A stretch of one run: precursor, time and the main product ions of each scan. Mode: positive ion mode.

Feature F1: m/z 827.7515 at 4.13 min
- 641.3069,190
- 572.2449,184
- 504.6038,221
- 434.2000,196
- 387.1996,184
- 328.1887,199
- 254.1044,199
- 240.1360,199
- 230.1558,202
- 220.1467,190
- 217.0893,444
- 212.1426,187
- 187.0791,322
- 130.1087,187
- 129.1060,999
- 126.1039,199
- 106.0543,218
- 84.0501,227

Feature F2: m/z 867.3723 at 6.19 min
- 770.8898,42
- 736.0853,49
- 639.0151,48
- 627.1964,39
- 579.1239,47
- 551.1135,37
- 487.1433,47
- 455.1659,140
- 454.1674,270
- 453.2168,62
- 453.1658,999
- 451.0120,43
- 438.1825,42
- 437.1929,117
- 420.8560,39
- 359.6972,47
- 251.2077,47
- 117.0928,41

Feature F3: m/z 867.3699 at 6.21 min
- 735.1465,39
- 586.6629,39
- 495.1473,40
- 455.1693,86
- 454.1701,319
- 453.1670,999
- 446.1447,56
- 440.7574,42
- 439.1980,39
- 438.1905,55
- 437.1914,117
- 435.1374,49
- 413.2281,39
- 401.1309,44
- 397.1833,40
- 382.9719,49
- 353.9258,43
- 196.9309,42

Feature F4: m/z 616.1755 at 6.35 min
- 616.1793,999
- 573.1310,182
- 558.1639,171
- 557.2189,126
- 557.1678,322
- 537.1704,124
- 416.4673,130
- 367.2499,130
- 365.1388,135
- 352.2787,126
- 307.1650,171
- 296.1556,126
- 280.9920,122
- 277.1897,128
- 266.1230,151
- 229.1412,130
- 215.1211,146
- 125.1061,135

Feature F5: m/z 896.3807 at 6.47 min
- 837.2750,40
- 708.1962,47
- 673.1248,49
- 656.1707,108
- 618.1839,58
- 617.1772,207
- 616.3119,48
- 616.2490,90
- 616.1766,999
- 615.4801,41
- 615.1943,49
- 614.1838,43
- 614.0677,39
- 573.1876,40
- 558.9335,63
- 468.0726,42
- 373.0933,53
- 355.9704,47

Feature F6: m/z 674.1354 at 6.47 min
- 657.1773,34
- 656.1645,138
- 618.1806,103
- 617.1811,455
- 616.3065,64
- 616.2627,51
- 616.1757,999
- 616.1129,36
- 615.1895,72
- 614.1828,125
- 612.1718,50
- 593.1562,34
- 558.1506,41
- 557.1562,52
- 551.1874,34
- 526.0374,36
- 521.1382,79
- 184.0736,54

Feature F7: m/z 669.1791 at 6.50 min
- 657.3083,104
- 654.2052,133
- 618.1625,230
- 617.1802,272
- 616.1738,999
- 615.1911,146
- 614.8017,108
- 614.1829,113
- 605.2867,126
- 551.3273,119
- 393.2077,110
- 387.2118,121
- 385.2390,124
- 364.1779,104
- 355.1157,113
- 335.2123,112
- 275.0819,124
- 258.1767,103

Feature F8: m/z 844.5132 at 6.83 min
- 771.3138,51
- 617.1732,68
- 616.1733,92
- 583.3787,57
- 575.2595,61
- 534.3171,82
- 520.3173,61
- 519.3212,295
- 518.4191,70
- 518.3208,999
- 496.3597,54
- 489.4926,73
- 459.2491,163
- 392.8610,58
- 184.0777,140
- 132.1616,55
- 117.0990,59
- 104.1111,166

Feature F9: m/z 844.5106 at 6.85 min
- 721.3112,133
- 707.3017,117
- 617.1993,131
- 616.1668,121
- 521.3446,119
- 520.3238,155
- 519.3220,313
- 518.3196,999
- 479.2726,119
- 461.2420,127
- 460.2531,214
- 459.3267,111
- 459.2414,418
- 357.1486,113
- 229.1287,119
- 184.0761,133
- 175.1288,119
- 104.1130,117

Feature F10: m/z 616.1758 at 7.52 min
- 616.1752,999
- 614.1761,169
- 558.1685,237
- 557.1580,802
- 555.1598,144
- 478.3209,150
- 363.2646,178
- 341.2158,146
- 339.1934,229
- 335.2501,180
- 335.1281,182
- 325.2108,226
- 319.1844,138
- 301.1437,212
- 184.0863,150
- 164.9297,199
- 153.0897,144
- 142.9440,165

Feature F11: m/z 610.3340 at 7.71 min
- 573.4302,156
- 426.3206,189
- 425.9559,142
- 425.3233,999
- 367.2304,142
- 351.2232,159
- 342.3137,142
- 339.1215,140
- 333.2354,147
- 307.2236,140
- 270.1328,138
- 267.0607,154
- 184.0785,541
- 159.0701,166
- 149.0464,140
- 95.0872,135
- 90.9846,152
- 88.0454,156

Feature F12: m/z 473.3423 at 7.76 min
- 473.3477,999
- 415.1949,147
- 302.2037,104
- 289.1543,98
- 280.1499,116
- 272.0972,110
- 253.2093,121
- 237.0407,96
- 228.1766,96
- 216.1020,118
- 215.1650,123
- 208.1237,106
- 191.0839,108
- 189.1708,114
- 172.8012,102
- 153.0285,141
- 142.9471,145
- 135.0060,127

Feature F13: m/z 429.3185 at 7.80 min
- 429.3161,999
- 359.2933,103
- 358.2391,107
- 343.2226,109
- 326.3550,96
- 324.3243,226
- 319.2729,105
- 313.1367,101
- 311.2998,105
- 291.2327,87
- 230.0173,92
- 227.2072,85
- 211.1480,105
- 209.1971,92
- 164.9231,92
- 153.1019,103
- 137.0992,123
- 121.1077,103

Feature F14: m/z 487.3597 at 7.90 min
- 487.3606,999
- 485.3291,137
- 401.7649,108
- 357.2437,100
- 306.8728,134
- 305.2696,173
- 282.1230,124
- 277.1437,130
- 254.9393,104
- 242.2968,130
- 215.1333,106
- 209.0137,128
- 199.0204,141
- 178.0906,111
- 155.1034,117
- 151.1043,130
- 130.1246,137
- 121.1047,115

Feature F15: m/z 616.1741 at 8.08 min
- 616.1723,999
- 557.1614,433
- 514.2191,146
- 509.9323,133
- 469.1356,141
- 415.2671,135
- 365.2030,161
- 347.2523,217
- 336.2432,141
- 333.2791,146
- 320.2257,135
- 271.1270,161
- 225.1566,159
- 212.1806,144
- 200.1208,150
- 197.1624,135
- 137.0598,159
- 109.1049,135

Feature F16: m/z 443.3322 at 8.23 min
- 443.3322,999
- 425.3002,89
- 387.2122,100
- 357.1681,110
- 345.2810,106
- 336.2981,122
- 298.2734,108
- 295.0414,96
- 261.1238,122
- 227.0068,108
- 181.7966,122
- 164.9234,85
- 163.0779,112
- 149.1096,96
- 145.0717,120
- 137.1413,125
- 119.0864,106
- 99.0843,125

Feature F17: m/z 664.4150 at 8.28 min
- 661.3362,125
- 645.4772,161
- 527.1547,140
- 503.3234,121
- 481.3919,433
- 476.5482,138
- 378.2790,134
- 363.2755,121
- 349.2893,272
- 335.2267,142
- 307.2760,134
- 184.0741,999
- 181.0868,127
- 164.9257,119
- 163.1157,142
- 123.0490,165
- 98.0757,144
- 95.0902,127

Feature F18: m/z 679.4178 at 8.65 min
- 679.4200,999
- 677.4444,52
- 428.4419,52
- 411.2224,74
- 380.2794,54
- 376.2872,60
- 375.2930,69
- 341.3180,51
- 337.1917,49
- 321.2317,55
- 315.7066,51
- 313.2708,51
- 246.0485,51
- 222.8896,50
- 185.0712,59
- 184.0753,278
- 149.0999,56
- 88.0436,51

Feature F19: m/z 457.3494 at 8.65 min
- 457.3484,999
- 419.2709,73
- 417.3032,57
- 412.2226,68
- 375.2853,60
- 320.2188,57
- 287.1833,61
- 279.1888,61
- 277.1499,57
- 239.0707,66
- 227.2105,68
- 220.0586,66
- 201.1570,62
- 167.0492,71
- 142.9701,74
- 121.0728,60
- 99.0982,66
- 95.0524,56

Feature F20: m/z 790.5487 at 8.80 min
- 790.5537,109
- 650.5527,91
- 647.4418,103
- 629.4276,104
- 605.5393,93
- 445.3806,94
- 433.1449,91
- 421.2265,86
- 390.2923,88
- 357.2428,83
- 329.1440,96
- 327.2139,101
- 206.1036,86
- 185.0772,86
- 184.0756,999
- 155.9334,104
- 154.8778,112
- 135.0865,96

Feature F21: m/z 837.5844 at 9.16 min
- 837.5956,212
- 834.5946,172
- 799.4612,132
- 745.4269,141
- 499.2243,130
- 469.1867,125
- 453.9835,161
- 449.3014,132
- 445.2083,141
- 441.2869,125
- 438.2897,125
- 419.2946,150
- 282.8604,125
- 185.0814,125
- 184.0755,999
- 175.1156,152
- 133.0633,139
- 86.1008,125

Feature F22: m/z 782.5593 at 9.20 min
- 764.5229,122
- 569.2059,104
- 465.3068,94
- 453.8015,92
- 424.2261,105
- 419.3150,100
- 403.2672,107
- 383.2245,113
- 359.2065,95
- 351.2454,97
- 319.1911,94
- 305.2548,94
- 296.0080,104
- 245.1040,97
- 216.9965,94
- 202.0430,105
- 185.0780,92
- 184.0745,999

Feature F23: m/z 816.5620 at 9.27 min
- 630.4744,67
- 576.3700,61
- 542.2764,64
- 538.3812,77
- 458.7392,63
- 455.3395,74
- 384.6690,65
- 381.1798,72
- 374.9918,75
- 332.2160,63
- 318.1440,61
- 316.9998,65
- 213.1599,70
- 185.1103,74
- 185.0790,113
- 184.0752,999
- 125.1102,81
- 116.9290,64

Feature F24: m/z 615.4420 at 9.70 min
- 615.4405,999
- 557.1793,113
- 422.1569,117
- 355.1866,129
- 342.7585,125
- 317.2089,106
- 277.2156,108
- 242.2836,119
- 241.2389,135
- 227.0902,117
- 220.9851,106
- 185.1321,115
- 184.0788,117
- 178.1245,113
- 163.0775,111
- 155.1104,173
- 134.0994,111
- 133.0897,115

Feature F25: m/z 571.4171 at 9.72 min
- 571.4182,999
- 568.5562,129
- 557.4394,124
- 390.3156,164
- 375.1999,126
- 371.2139,126
- 371.1526,141
- 302.8769,162
- 280.9380,131
- 263.1250,160
- 239.2517,145
- 236.1411,160
- 228.1759,122
- 187.0954,122
- 184.1138,131
- 147.1064,141
- 137.0991,135
- 122.0698,197

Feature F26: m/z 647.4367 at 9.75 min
- 607.3419,289
- 586.4069,999
- 534.3013,294
- 497.1654,289
- 476.2874,280
- 441.2915,434
- 408.2480,263
- 400.2508,333
- 395.7221,267
- 280.1655,359
- 262.1386,302
- 244.1404,368
- 235.1615,267
- 207.1435,272
- 161.1338,285
- 156.1369,320
- 149.1360,307
- 132.1020,294

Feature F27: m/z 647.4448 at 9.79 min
- 647.4444,999
- 645.4483,192
- 645.4153,350
- 644.4134,293
- 587.4775,167
- 586.4160,235
- 475.0569,203
- 474.2865,266
- 441.2839,176
- 422.1982,153
- 329.2740,149
- 244.1302,147
- 234.1474,255
- 231.1464,149
- 223.0994,210
- 137.1005,153
- 132.1055,370
- 105.0701,147

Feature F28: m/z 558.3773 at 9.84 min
- 558.3699,404
- 501.3696,215
- 500.3715,999
- 499.3750,263
- 491.8979,235
- 448.2718,238
- 446.2535,335
- 389.2433,243
- 388.2454,919
- 305.1772,298
- 254.1403,661
- 252.1244,235
- 237.1355,312
- 236.1277,867
- 209.1373,280
- 208.1369,323
- 191.1344,226
- 190.1245,492

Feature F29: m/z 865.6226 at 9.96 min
- 865.6180,999
- 851.5941,123
- 820.6145,107
- 564.3175,111
- 538.3946,107
- 525.2988,115
- 479.1596,105
- 474.1904,103
- 417.2742,103
- 403.3071,99
- 377.2474,111
- 377.0119,99
- 347.1075,158
- 279.1585,111
- 223.1505,105
- 184.0746,103
- 123.0160,101
- 115.0773,103

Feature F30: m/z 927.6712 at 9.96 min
- 600.8248,93
- 590.3077,75
- 541.5690,75
- 538.3939,466
- 537.3943,999
- 537.3400,75
- 533.0586,81
- 524.8706,75
- 494.7974,134
- 443.0886,86
- 409.2771,78
- 393.2943,81
- 375.2809,102
- 325.9995,73
- 321.1082,96
- 269.1436,82
- 265.2478,82
- 209.0390,73

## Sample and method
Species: Mus musculus
Acquired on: maXis
Sample: method: extraction ethanol-water (9:1); C18 positive ESI; extract: ethanol-water (9:1); genotype: specific pathogen free; health: healthy; sex: female
Study: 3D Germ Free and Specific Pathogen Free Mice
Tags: mouse
